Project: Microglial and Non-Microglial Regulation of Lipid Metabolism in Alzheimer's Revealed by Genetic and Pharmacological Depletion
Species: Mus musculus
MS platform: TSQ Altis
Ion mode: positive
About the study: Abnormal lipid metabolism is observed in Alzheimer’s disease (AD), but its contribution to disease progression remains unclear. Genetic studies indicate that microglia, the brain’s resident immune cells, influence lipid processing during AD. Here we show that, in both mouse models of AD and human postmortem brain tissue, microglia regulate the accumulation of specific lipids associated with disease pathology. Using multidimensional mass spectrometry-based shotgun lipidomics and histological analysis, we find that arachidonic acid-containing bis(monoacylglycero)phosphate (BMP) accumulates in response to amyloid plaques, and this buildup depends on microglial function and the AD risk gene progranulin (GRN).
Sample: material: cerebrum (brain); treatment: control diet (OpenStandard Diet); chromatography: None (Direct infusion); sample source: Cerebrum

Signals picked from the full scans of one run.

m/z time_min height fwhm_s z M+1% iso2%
894.3 6.77 2.3e5 4 - - -
991.5 6.77 2.0e5 22 - - -
638.7 6.77 2.0e5 18 - - -
632.2 6.77 1.7e5 6 - - -
881.2 6.79 2.3e5 14 - - -
993.1 6.79 2.3e5 12 - - -
895.9 6.79 2.2e5 11 - - -
978.7 6.79 2.2e5 18 - - -
857.1 6.80 2.0e5 18 - - -
608.5 6.80 1.6e5 9 - - -
919.5 6.81 2.3e5 10 - - -
698.1 6.81 2.3e5 9 - - -
641.7 6.81 1.5e5 6 - - -
948.4 6.83 2.4e5 8 1 74 -
676.6 6.83 2.3e5 6 - - -
950.2 6.83 2.3e5 6 - - -
645.1 6.85 2.4e5 5 - - -
977.1 6.85 2.2e5 6 - - -
894.7 6.85 2.2e5 3 - - -
940.0 6.85 1.9e5 6 - - -
967.1 6.87 2.3e5 11 - - -
667.0 6.87 2.3e5 17 - - -
887.3 6.87 1.7e5 5 - - -
987.5 6.88 2.3e5 15 - - -
717.3 6.89 2.3e5 10 - - -
931.0 6.89 2.1e5 10 - - -
999.6 6.89 1.1e5 7 - - -
702.0 6.89 1.1e5 6 - - -
885.0 6.91 2.4e5 7 - - -
721.0 6.91 2.2e5 5 - - -
651.9 6.91 2.1e5 9 - - -
